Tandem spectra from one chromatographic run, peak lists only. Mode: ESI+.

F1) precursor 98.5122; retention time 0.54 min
High, over 50%	96.0095 / 87.0041
Mid, 15 to 50%	90.9484
Low, up to 15%	97.0099 / 95.0128 / 92.9490 / 88.9486 / 87.1154 / 87.0559 / 86.0034 / 77.9987 / 74.9534

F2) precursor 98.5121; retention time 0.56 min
High, over 50%	96.0092 / 87.0044
Low, up to 15%	97.0089 / 95.0122 / 90.9450 / 86.0055 / 76.9551

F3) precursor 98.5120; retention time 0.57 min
High, over 50%	96.0094 / 87.0037
Mid, 15 to 50%	95.0117 / 90.9470
Low, up to 15%	97.0109 / 93.9596 / 91.9465 / 88.9525 / 87.0455 / 86.0077 / 77.9989 / 74.9552

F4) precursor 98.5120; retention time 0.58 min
High, over 50%	96.0094 / 87.0040
Mid, 15 to 50%	95.0113 / 90.9463
Low, up to 15%	97.0087 / 88.9523 / 86.0058 / 84.0024 / 74.9521

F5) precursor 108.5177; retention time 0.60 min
High, over 50%	96.0092 / 87.0035
Mid, 15 to 50%	99.9475 / 97.0085 / 95.0118 / 86.0056
Low, up to 15%	105.9320 / 105.0136 / 100.9402 / 97.9529 / 90.9457 / 89.9298 / 88.9515 / 87.1153 / 86.8769

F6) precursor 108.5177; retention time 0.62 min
High, over 50%	87.0043
Mid, 15 to 50%	105.0160 / 96.0082 / 95.0113 / 86.0077
Low, up to 15%	97.9520 / 93.9369 / 87.9122 / 79.0037 / 77.0034

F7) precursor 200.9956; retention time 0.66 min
High, over 50%	176.9720 / 128.9521
Mid, 15 to 50%	177.9777 / 155.9774 / 153.9570 / 146.9604 / 135.9445 / 114.9721
Low, up to 15%	178.9993 / 159.9715 / 158.9676 / 157.0533 / 156.9843 / 154.9520 / 149.9844 / 134.9843 / 133.9946 / 132.9669 / 131.9762 / 128.9272 / 124.9683 / 116.9759 / 114.1299 / 113.9633 / 108.9594 / 107.9514 / 97.9684 / 90.9497

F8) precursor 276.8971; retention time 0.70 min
High, over 50%	253.8820
Mid, 15 to 50%	276.9000 / 254.8785 / 241.8805 / 237.2466 / 226.8905 / 215.9016 / 213.8882 / 209.8861 / 208.8896 / 198.9013 / 189.8788 / 177.8645 / 134.9834
Low, up to 15%	274.8737 / 267.9492 / 261.7952 / 255.8847 / 250.8079 / 243.7955 / 213.9308 / 212.8750 / 208.2556 / 197.9018 / 190.8795 / 186.9663 / 169.9082 / 102.9481

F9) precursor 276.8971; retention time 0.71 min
High, over 50%	253.8825 / 215.9029 / 213.8865 / 198.8990
Mid, 15 to 50%	276.8948 / 272.8591 / 270.8626 / 262.8923 / 255.0116 / 254.8903 / 253.9141 / 252.8903 / 250.8839 / 249.8848 / 249.0479 / 243.8926 / 241.8735 / 237.8829 / 226.8961 / 205.9888 / 197.8904 / 195.8800 / 190.8851 / 180.8880 / 177.8665 / 163.8900 / 162.9645 / 159.8600

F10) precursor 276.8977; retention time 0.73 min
High, over 50%	276.8979 / 253.8823 / 215.9084
Mid, 15 to 50%	275.1485 / 272.8944 / 270.8623 / 254.8827 / 250.8770 / 241.8813 / 231.8964 / 226.8938 / 213.8866 / 198.9018 / 197.8931 / 195.8765 / 180.8856 / 179.8862 / 163.8875 / 159.9693 / 113.9622
Low, up to 15%	274.9104 / 272.0728 / 238.9191 / 224.9403 / 214.8987 / 177.8950 / 156.9997 / 114.9563

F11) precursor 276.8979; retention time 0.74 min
High, over 50%	253.8788 / 213.8880
Mid, 15 to 50%	276.8997 / 271.8510 / 264.8748 / 259.8929 / 254.8903 / 252.9365 / 233.9207 / 226.8947 / 220.8824 / 215.9070 / 212.0867 / 209.0320 / 207.8801 / 197.8913 / 194.8717 / 193.8774 / 191.8832 / 179.8816 / 171.1353 / 166.0365 / 160.9827 / 142.9827 / 133.9693 / 116.9706 / 97.9727 / 90.9454

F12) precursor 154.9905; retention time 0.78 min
High, over 50%	131.9741
Mid, 15 to 50%	145.9453 / 141.9601 / 118.9447 / 117.9374 / 115.9682 / 113.9649 / 108.9616 / 90.9474
Low, up to 15%	148.9393 / 143.9968 / 140.9514 / 130.9499 / 129.9968 / 126.9714 / 126.9341 / 116.9703 / 115.9408 / 111.9465 / 109.0827 / 103.9534 / 102.9482 / 85.9457 / 84.9600

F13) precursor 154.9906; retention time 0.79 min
High, over 50%	131.9728 / 113.9643
Mid, 15 to 50%	128.9612 / 109.9564 / 90.9474
Low, up to 15%	151.9574 / 149.9622 / 144.9781 / 142.9726 / 140.9515 / 138.9566 / 137.9658 / 136.9497 / 133.9548 / 131.9517 / 127.9895 / 127.9673 / 127.1115 / 121.9683 / 119.9519 / 115.9644 / 109.1028 / 106.9410 / 102.9461 / 91.0745 / 90.9243 / 85.9468 / 74.9331

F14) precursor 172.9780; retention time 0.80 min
High, over 50%	148.9789
Mid, 15 to 50%	155.9733 / 153.9576 / 149.9648 / 149.9394 / 131.9512 / 85.9435
Low, up to 15%	167.9736 / 166.9823 / 160.9933 / 144.9907 / 143.9752 / 142.9646 / 132.9614 / 132.0148 / 131.9717 / 130.9620 / 128.9491 / 126.9688 / 122.0181 / 118.9682 / 111.9833 / 109.9604 / 102.9736 / 102.9496 / 99.9441 / 95.9420 / 84.9557

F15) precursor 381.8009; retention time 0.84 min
High, over 50%	264.8191 / 226.8982
Mid, 15 to 50%	359.8558 / 357.2038 / 353.1749 / 337.1804 / 335.1700 / 334.8532 / 326.7948 / 314.8167 / 301.8513 / 284.8853 / 282.8797 / 277.8220 / 269.8243 / 262.8772 / 254.8916 / 250.8305 / 229.0573 / 224.8894 / 215.8999 / 214.8913 / 208.8829 / 191.8828 / 190.8731 / 176.8596 / 162.8769 / 160.9872

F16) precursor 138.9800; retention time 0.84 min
High, over 50%	116.9731 / 111.9676
Mid, 15 to 50%	135.9847 / 133.9875 / 129.9790 / 126.9733 / 115.9653 / 114.9479 / 99.9464 / 95.9729 / 90.9481
Low, up to 15%	136.9571 / 131.9701 / 127.9786 / 126.9440 / 125.9656 / 124.9444 / 120.9403 / 117.9601 / 103.9576 / 102.9434 / 96.9368 / 88.9514 / 84.9341

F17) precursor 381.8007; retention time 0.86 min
High, over 50%	226.8915
Mid, 15 to 50%	374.3139 / 370.7733 / 358.8354 / 357.1915 / 355.1954 / 338.7869 / 336.7977 / 336.1733 / 334.8719 / 295.8141 / 284.8836 / 282.8823 / 246.8112 / 236.8925 / 208.8855 / 188.8797 / 178.8959 / 160.9102 / 131.9765
Low, up to 15%	367.0811 / 361.8398 / 356.8186 / 355.8029 / 335.1648 / 252.8419 / 198.8974 / 140.9871

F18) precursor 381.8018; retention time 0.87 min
High, over 50%	381.8041 / 226.8959
Mid, 15 to 50%	375.2181 / 364.7997 / 357.8659 / 355.1986 / 354.8099 / 339.7931 / 336.8037 / 335.1712 / 334.8676 / 334.8078 / 326.8144 / 299.8217 / 298.8193 / 287.8306 / 284.8851 / 282.8827 / 267.3277 / 254.8840 / 244.8835 / 236.8765 / 227.0553 / 220.8250 / 208.8808 / 180.8916 / 153.0373 / 141.9993

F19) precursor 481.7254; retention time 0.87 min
High, over 50%	453.7283
Mid, 15 to 50%	415.7538 / 409.7377 / 393.7611 / 391.7250 / 381.7422 / 358.8075 / 351.7392 / 336.8040 / 332.8081 / 327.8138 / 326.8126 / 302.8113 / 299.8382 / 288.8386 / 285.8362 / 285.8112 / 282.8849 / 269.8257 / 264.8817 / 264.8175 / 254.8932 / 251.8080 / 244.8045 / 226.8945 / 215.7888 / 190.8730 / 177.9745

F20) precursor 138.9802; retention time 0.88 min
High, over 50%	129.9773 / 116.9705
Mid, 15 to 50%	126.9714 / 119.9478 / 117.9595 / 111.9677 / 102.9481 / 99.9465 / 95.9726 / 90.9465
Low, up to 15%	138.9816 / 135.9791 / 134.9633 / 125.9642 / 120.9632 / 114.9460 / 113.9823 / 109.9732 / 108.9599 / 103.0237 / 97.8947 / 96.9363 / 76.9520

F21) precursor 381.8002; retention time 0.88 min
High, over 50%	284.8819 / 282.8873
Mid, 15 to 50%	375.2150 / 358.8507 / 357.3259 / 356.8117 / 355.2008 / 354.8095 / 353.3479 / 352.1664 / 340.3669 / 336.7998 / 335.1683 / 334.8640 / 318.7924 / 277.8734 / 269.8617 / 255.8045 / 254.8882 / 246.8871 / 241.8888 / 226.8939 / 220.8133 / 208.8859 / 199.0223 / 179.8842 / 178.8935 / 128.9660

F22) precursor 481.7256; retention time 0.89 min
High, over 50%	453.7298 / 287.8307
Mid, 15 to 50%	456.7476 / 451.7260 / 390.2430 / 379.8161 / 355.7639 / 354.8081 / 352.8141 / 336.8065 / 334.8084 / 315.8129 / 314.8154 / 312.8240 / 309.8620 / 303.7139 / 289.7376 / 285.8146 / 283.8235 / 282.8810 / 269.8172 / 267.8102 / 251.8183 / 249.8088 / 246.8604 / 219.8092 / 208.8820 / 200.8726

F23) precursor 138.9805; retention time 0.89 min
High, over 50%	129.9788 / 116.9730 / 95.9737
Mid, 15 to 50%	138.9808 / 132.9598 / 126.9693 / 125.9642 / 124.9737 / 117.9647 / 113.9845 / 111.9715 / 108.9594 / 106.0240 / 102.9471 / 99.9480 / 90.9473 / 88.9524
Low, up to 15%	134.9600 / 133.9600 / 127.9799 / 120.9574 / 112.9444 / 110.9608 / 109.9477 / 106.9625 / 104.9829 / 100.0789 / 97.9694

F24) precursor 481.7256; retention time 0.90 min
High, over 50%	453.7343 / 354.8132 / 287.8285 / 282.8839 / 226.8935
Mid, 15 to 50%	471.7452 / 396.7595 / 381.7479 / 358.8104 / 353.7384 / 336.8190 / 314.8203 / 307.8464 / 298.8185 / 285.8170 / 280.8156 / 279.8240 / 269.8812 / 269.8221 / 262.9709 / 254.8860 / 246.8641 / 246.8111 / 233.8024 / 208.8870 / 198.9062 / 198.8824 / 78.0588

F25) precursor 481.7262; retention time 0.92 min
High, over 50%	453.7403 / 451.7361 / 287.8323
Mid, 15 to 50%	428.8076 / 407.7089 / 373.7707 / 354.8177 / 319.7426 / 313.8063 / 306.8097 / 305.8279 / 296.8448 / 284.8906 / 284.8065 / 282.8881 / 281.8288 / 280.8876 / 267.8074 / 266.8076 / 263.8138 / 254.8790 / 251.9286 / 233.8002 / 216.8044 / 197.8896 / 190.8716 / 188.8877 / 173.8641

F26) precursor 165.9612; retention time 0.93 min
High, over 50%	136.9550 / 118.9419
Mid, 15 to 50%	154.9607 / 130.9682 / 108.9572 / 84.9592
Low, up to 15%	162.0088 / 160.9565 / 156.9663 / 147.9485 / 146.9364 / 144.9626 / 142.9690 / 141.9619 / 137.9530 / 131.9741 / 128.9408 / 126.9725 / 124.9794 / 122.9585 / 121.9660 / 120.9644 / 119.9394 / 104.9433 / 100.9347 / 94.0546 / 90.9455 / 74.9518

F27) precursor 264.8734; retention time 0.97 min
High, over 50%	235.0631 / 226.8934
Mid, 15 to 50%	254.8870 / 238.8948 / 215.9020 / 214.8926 / 208.8848 / 198.9017 / 181.0019 / 116.9658
Low, up to 15%	244.8982 / 236.8769 / 236.0683 / 228.9030 / 219.0458 / 216.9043 / 201.8667 / 197.8897 / 196.8788 / 191.0401 / 190.8731 / 189.0220 / 178.9922 / 178.8783 / 159.9702 / 152.9705 / 132.9612 / 118.9433

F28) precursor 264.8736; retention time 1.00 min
High, over 50%	254.8874 / 235.0629 / 226.8948
Mid, 15 to 50%	264.8714 / 238.8945 / 208.8832 / 190.8733 / 180.8881 / 147.0113
Low, up to 15%	255.8867 / 246.8645 / 237.0662 / 236.0685 / 228.8983 / 228.2005 / 218.8717 / 215.9044 / 213.8877 / 198.9008 / 197.8975 / 196.8821 / 191.0388 / 181.0014 / 178.9876 / 162.9935 / 150.9702 / 144.9992 / 134.9726

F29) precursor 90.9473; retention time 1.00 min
High, over 50%	90.9456 / 88.0026 / 87.0032
Low, up to 15%	74.9381

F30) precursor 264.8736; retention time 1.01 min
High, over 50%	235.0630 / 226.8959
Mid, 15 to 50%	254.8921 / 236.8804 / 236.0679 / 217.0556 / 208.8815 / 197.8921 / 180.8895
Low, up to 15%	246.8638 / 244.8947 / 227.8965 / 219.8886 / 215.9024 / 209.0480 / 205.0544 / 201.8696 / 198.9023 / 191.0367 / 190.8748 / 189.0224 / 178.9900 / 165.0168 / 159.9769 / 147.0118 / 134.9769 / 132.9526 / 131.9729

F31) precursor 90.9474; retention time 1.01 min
High, over 50%	90.9469 / 87.0043
Mid, 15 to 50%	88.0028
Low, up to 15%	76.9323

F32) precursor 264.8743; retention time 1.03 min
High, over 50%	235.0627 / 226.8947
Mid, 15 to 50%	254.8882 / 208.8853 / 180.8890
Low, up to 15%	264.8736 / 262.9303 / 253.9125 / 253.8858 / 238.8953 / 236.0672 / 218.8622 / 215.9063 / 213.8843 / 209.0497 / 200.8690 / 198.9011 / 197.8875 / 191.0464 / 191.0173 / 190.8729 / 188.8867 / 172.9898 / 172.8701 / 165.0206 / 163.0082 / 150.9707 / 147.0089

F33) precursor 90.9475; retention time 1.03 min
High, over 50%	90.9480 / 87.0035
Low, up to 15%	89.0027 / 79.9961 / 75.9437

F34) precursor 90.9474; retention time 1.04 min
High, over 50%	90.9459 / 87.0057
Mid, 15 to 50%	88.0039
Low, up to 15%	80.9295

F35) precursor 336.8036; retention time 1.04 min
High, over 50%	290.8779 / 288.8806
Mid, 15 to 50%	336.8043 / 335.1693 / 334.8106 / 326.8177 / 321.8636 / 292.8775 / 291.0491 / 289.8853 / 286.8828 / 276.8735 / 272.8712 / 248.8806 / 246.8978 / 246.8098 / 226.8926 / 216.7944 / 208.8827 / 200.8840 / 165.9715 / 136.9547 / 118.9424
Low, up to 15%	291.8759 / 280.8465 / 279.8307 / 184.9933 / 180.8900

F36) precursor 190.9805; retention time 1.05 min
High, over 50%	167.9635 / 123.9678 / 121.9665 / 105.9627
Mid, 15 to 50%	149.9534 / 133.9764 / 131.9637 / 122.9641 / 117.9817
Low, up to 15%	189.0086 / 187.9716 / 185.9726 / 179.9830 / 178.9928 / 171.9853 / 166.9677 / 164.9502 / 162.9687 / 161.9672 / 157.9971 / 155.9777 / 152.9743 / 146.9820 / 146.9373 / 144.9809 / 143.9621 / 135.9928 / 116.9768

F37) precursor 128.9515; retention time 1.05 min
High, over 50%	118.9689 / 117.9789 / 116.9743
Mid, 15 to 50%	128.9500 / 118.9372 / 117.9365 / 113.9657
Low, up to 15%	126.9654 / 124.9519 / 114.9691 / 111.9689 / 111.9434 / 86.9362 / 84.9450 / 74.9521

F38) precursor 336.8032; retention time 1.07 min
High, over 50%	290.8781
Mid, 15 to 50%	336.8043 / 335.1677 / 332.8607 / 332.8237 / 292.8756 / 288.8797 / 272.8702 / 268.8636 / 118.9432 / 90.9478
Low, up to 15%	321.8289 / 318.7990 / 314.8566 / 313.8880 / 251.8654 / 248.8792 / 248.8534 / 246.8897 / 232.8396 / 226.8933 / 217.8828 / 208.8873 / 197.8879 / 190.8752 / 182.8672 / 169.8817 / 162.8763

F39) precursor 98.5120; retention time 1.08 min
High, over 50%	96.0096 / 87.0044
Low, up to 15%	97.0114 / 96.1281 / 95.0092 / 91.9454 / 90.9468 / 88.0040 / 86.0060 / 77.9994 / 74.9571

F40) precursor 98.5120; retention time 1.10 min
High, over 50%	96.0097 / 87.0045
Mid, 15 to 50%	97.0089 / 95.0108 / 90.9473
Low, up to 15%	93.0032 / 88.9518 / 88.0041 / 87.0793 / 87.0480 / 86.0083 / 77.9999 / 74.9513

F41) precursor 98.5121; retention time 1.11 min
High, over 50%	96.0099 / 87.0046
Mid, 15 to 50%	90.9472 / 86.0067
Low, up to 15%	97.0100 / 95.9832 / 95.0108 / 91.9398

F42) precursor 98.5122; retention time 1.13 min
High, over 50%	96.0092 / 87.0040
Mid, 15 to 50%	95.0112 / 90.9474
Low, up to 15%	97.0087 / 96.1155 / 92.9632 / 90.9293 / 88.9500 / 87.1130 / 87.0764 / 87.0546 / 86.0063 / 77.9990 / 74.9556

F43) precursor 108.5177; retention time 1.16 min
High, over 50%	95.0128 / 86.0072
Mid, 15 to 50%	105.0157 / 97.0104 / 96.0107 / 89.0661 / 88.9534
Low, up to 15%	87.0027

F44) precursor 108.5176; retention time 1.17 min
High, over 50%	96.0087 / 87.0053 / 86.0062
Mid, 15 to 50%	104.0171 / 100.9442 / 95.0115 / 87.0620
Low, up to 15%	90.9494 / 90.9014 / 85.9492

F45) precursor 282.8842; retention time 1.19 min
High, over 50%	282.8828 / 226.8949
Mid, 15 to 50%	280.8923 / 258.8896 / 254.8904 / 253.8780 / 224.9011 / 208.8851 / 190.8794 / 131.9756
Low, up to 15%	277.8868 / 268.0066 / 260.8669 / 258.0779 / 248.8214 / 238.8982 / 219.8785 / 215.9038 / 199.8779 / 183.8695 / 180.8872 / 159.9695 / 156.9781 / 153.0005 / 126.0259 / 119.9748 / 116.9707 / 109.0998

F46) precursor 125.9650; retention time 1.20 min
High, over 50%	116.9719
Mid, 15 to 50%	115.9637 / 102.9720
Low, up to 15%	123.0235 / 122.9375 / 121.0271 / 120.9809 / 112.9736 / 102.9437 / 85.9466 / 84.9605

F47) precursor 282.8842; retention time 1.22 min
High, over 50%	282.8850 / 226.8952
Mid, 15 to 50%	264.8769 / 254.8844 / 253.8813
Low, up to 15%	280.9099 / 276.1051 / 270.9089 / 258.0842 / 256.8845 / 242.8974 / 241.0154 / 235.8793 / 214.8944 / 208.8796 / 206.9282 / 201.8590 / 200.8700 / 197.8947 / 193.1909 / 190.8684 / 189.0016 / 180.8870 / 169.9467 / 162.8788 / 131.9764 / 119.9552 / 111.1124

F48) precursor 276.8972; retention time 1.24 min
High, over 50%	253.8799
Mid, 15 to 50%	276.8979 / 215.9017
Low, up to 15%	271.8931 / 254.8879 / 252.9265 / 251.8858 / 250.8485 / 245.8649 / 236.8862 / 235.8750 / 231.8990 / 226.8949 / 218.8711 / 208.8855 / 198.8962 / 190.9637 / 190.8849 / 180.9872 / 180.8939 / 180.7849 / 178.9676 / 177.8652 / 177.0254 / 167.9152 / 146.9783 / 126.9694 / 111.8688

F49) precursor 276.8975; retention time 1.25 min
High, over 50%	253.8839
Mid, 15 to 50%	254.8869 / 215.8975 / 213.8848 / 197.8914 / 180.8859 / 177.8659
Low, up to 15%	276.8969 / 260.8894 / 252.9206 / 241.8869 / 235.0670 / 226.8958 / 225.0203 / 220.8864 / 218.8785 / 211.9247 / 211.8957 / 205.8569 / 192.8855 / 189.8724 / 177.9301 / 161.8720 / 155.9755 / 131.9756 / 113.0713 / 111.8704 / 88.9670

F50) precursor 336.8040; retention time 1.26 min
High, over 50%	290.8762 / 226.8983
Mid, 15 to 50%	335.1711 / 326.8206 / 308.8062 / 292.8769 / 289.8748 / 288.8812 / 272.8621 / 270.8685 / 266.8521 / 251.8482 / 250.8533 / 248.8530 / 246.8833 / 244.8994 / 230.8856 / 215.9020 / 184.9899 / 182.8703 / 180.8896 / 153.0378 / 90.0655
Low, up to 15%	293.8763 / 292.8517 / 291.0559 / 262.8240 / 188.8723

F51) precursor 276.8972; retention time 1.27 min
High, over 50%	253.8821 / 215.9043
Mid, 15 to 50%	272.8549 / 271.8593 / 265.9585 / 262.9159 / 257.2243 / 253.9120 / 252.8945 / 246.9510 / 218.8683 / 213.8847 / 197.9046 / 183.9160 / 180.8893 / 163.8829 / 144.9596 / 127.8706
Low, up to 15%	267.9101 / 260.8763 / 256.9253 / 249.0239 / 244.8636 / 233.8833 / 232.9043 / 217.9100 / 171.8796 / 160.9851

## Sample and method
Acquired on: maXis
Run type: blank
Project: AMG 500 09202016
